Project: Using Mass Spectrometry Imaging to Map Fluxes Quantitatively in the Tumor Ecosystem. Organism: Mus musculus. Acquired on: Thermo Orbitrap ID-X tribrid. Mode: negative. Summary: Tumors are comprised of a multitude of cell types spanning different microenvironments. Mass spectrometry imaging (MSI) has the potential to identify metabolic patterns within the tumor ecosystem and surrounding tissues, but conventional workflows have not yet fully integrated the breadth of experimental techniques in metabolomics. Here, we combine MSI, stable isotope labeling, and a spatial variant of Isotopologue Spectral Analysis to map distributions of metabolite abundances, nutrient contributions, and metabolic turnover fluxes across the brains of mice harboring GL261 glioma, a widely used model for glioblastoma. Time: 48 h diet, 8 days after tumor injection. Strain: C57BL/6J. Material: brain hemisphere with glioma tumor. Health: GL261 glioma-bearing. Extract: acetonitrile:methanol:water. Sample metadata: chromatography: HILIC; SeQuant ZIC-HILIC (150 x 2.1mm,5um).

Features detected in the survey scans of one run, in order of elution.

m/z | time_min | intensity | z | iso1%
142.100 | 0.86 | 1.1e4 | - | -
791.591 | 0.86 | 1.1e4 | - | -
127.113 | 0.86 | 8.3e3 | - | -
175.097 | 0.89 | 3.2e4 | - | -
818.557 | 0.89 | 3.2e4 | - | -
112.052 | 0.89 | 3.0e4 | - | -
233.155 | 0.89 | 2.4e4 | - | -
85.029 | 0.89 | 2.3e4 | - | -
188.075 | 0.89 | 1.9e4 | - | -
445.187 | 0.89 | 1.9e4 | - | -
145.051 | 0.89 | 1.8e4 | - | -
153.092 | 0.89 | 1.6e4 | - | -
205.108 | 0.89 | 1.3e4 | - | -
391.285 | 0.89 | 1.2e4 | - | -
96.970 | 0.89 | 1.0e4 | - | -
223.134 | 0.89 | 9.4e3 | - | -
125.097 | 0.89 | 8.2e3 | - | -
239.140 | 0.89 | 5.3e3 | - | -
226.181 | 0.91 | 3.2e4 | - | -
185.028 | 0.91 | 2.4e4 | - | -
243.045 | 0.91 | 2.2e4 | - | -
228.161 | 0.91 | 2.0e4 | - | -
313.119 | 0.91 | 1.7e4 | - | -
571.289 | 0.91 | 1.5e4 | - | -
301.121 | 0.91 | 1.4e4 | - | -
215.092 | 0.91 | 1.1e4 | - | -
159.066 | 0.91 | 9.0e3 | - | -
225.113 | 0.91 | 8.3e3 | - | -
528.310 | 0.91 | 7.8e3 | - | -
207.012 | 0.94 | 2.9e4 | - | -
227.129 | 0.94 | 2.8e4 | - | -
126.905 | 0.94 | 2.7e4 | - | -
199.097 | 0.94 | 1.9e4 | - | -
169.087 | 0.94 | 1.8e4 | - | -
68.996 | 0.94 | 1.8e4 | - | -
95.980 | 0.94 | 1.6e4 | - | -
193.087 | 0.94 | 1.1e4 | - | -
211.097 | 0.94 | 9.7e3 | - | -
281.103 | 0.94 | 9.7e3 | - | -
182.964 | 0.94 | 8.2e3 | - | -
241.108 | 0.94 | 7.7e3 | - | -
78.967 | 0.94 | 7.2e3 | - | -
87.009 | 0.94 | 7.0e3 | - | -
116.080 | 0.97 | 2.8e4 | - | -
185.082 | 0.97 | 2.5e4 | - | -
93.001 | 0.97 | 2.4e4 | - | -
101.024 | 0.97 | 2.2e4 | - | -
481.246 | 0.97 | 1.8e4 | - | -
628.325 | 0.97 | 1.6e4 | 1 | 33
580.325 | 0.97 | 1.5e4 | - | -
96.977 | 0.97 | 1.4e4 | - | -
143.070 | 0.97 | 1.3e4 | - | -
155.071 | 0.97 | 1.2e4 | - | -
486.343 | 0.97 | 1.1e4 | - | -
566.345 | 0.97 | 9.1e3 | - | -
77.970 | 0.97 | 8.6e3 | - | -
140.986 | 0.97 | 6.6e3 | - | -
167.071 | 0.97 | 5.9e3 | - | -
79.957 | 0.97 | 5.8e3 | - | -
99.045 | 0.97 | 5.7e3 | - | -
231.124 | 0.97 | 5.7e3 | - | -
480.239 | 0.97 | 4.7e3 | - | -
540.331 | 1.00 | 2.6e4 | 1 | 30
604.325 | 1.00 | 2.5e4 | 1 | 32
462.299 | 1.00 | 2.3e4 | 1 | 25
481.750 | 1.00 | 2.0e4 | - | -
436.283 | 1.00 | 1.9e4 | 1 | 25
149.061 | 1.00 | 1.7e4 | - | -
460.328 | 1.00 | 1.5e4 | - | -
139.004 | 1.00 | 1.4e4 | - | -
554.309 | 1.00 | 1.3e4 | - | -
464.314 | 1.00 | 1.1e4 | - | -
151.076 | 1.00 | 1.1e4 | - | -
435.252 | 1.00 | 8.3e3 | - | -
457.247 | 1.00 | 8.3e3 | - | -
508.328 | 1.00 | 7.6e3 | - | -
270.812 | 1.00 | 6.6e3 | - | -
164.035 | 1.00 | 6.4e3 | - | -
568.361 | 1.00 | 6.1e3 | - | -
467.734 | 1.00 | 5.9e3 | - | -
139.076 | 1.00 | 5.5e3 | - | -
183.066 | 1.00 | 4.6e3 | - | -
237.134 | 1.00 | 4.4e3 | - | -
162.982 | 1.00 | 4.0e3 | - | -
124.040 | 1.00 | 2.7e3 | - | -
237.125 | 1.03 | 2.4e4 | - | -
409.236 | 1.03 | 2.0e4 | - | -
172.098 | 1.03 | 1.8e4 | - | -
136.040 | 1.03 | 1.4e4 | - | -
138.020 | 1.03 | 1.0e4 | - | -
771.931 | 1.03 | 9.0e3 | - | -
130.087 | 1.03 | 8.1e3 | - | -
130.931 | 1.03 | 7.7e3 | - | -
114.936 | 1.03 | 5.6e3 | - | -
164.072 | 1.03 | 3.9e3 | - | -
96.960 | 1.03 | 3.9e3 | - | -
99.020 | 1.03 | 3.5e3 | - | -
116.072 | 1.03 | 2.6e3 | - | -
134.047 | 1.05 | 2.6e4 | - | -
159.066 | 1.05 | 2.0e4 | - | -
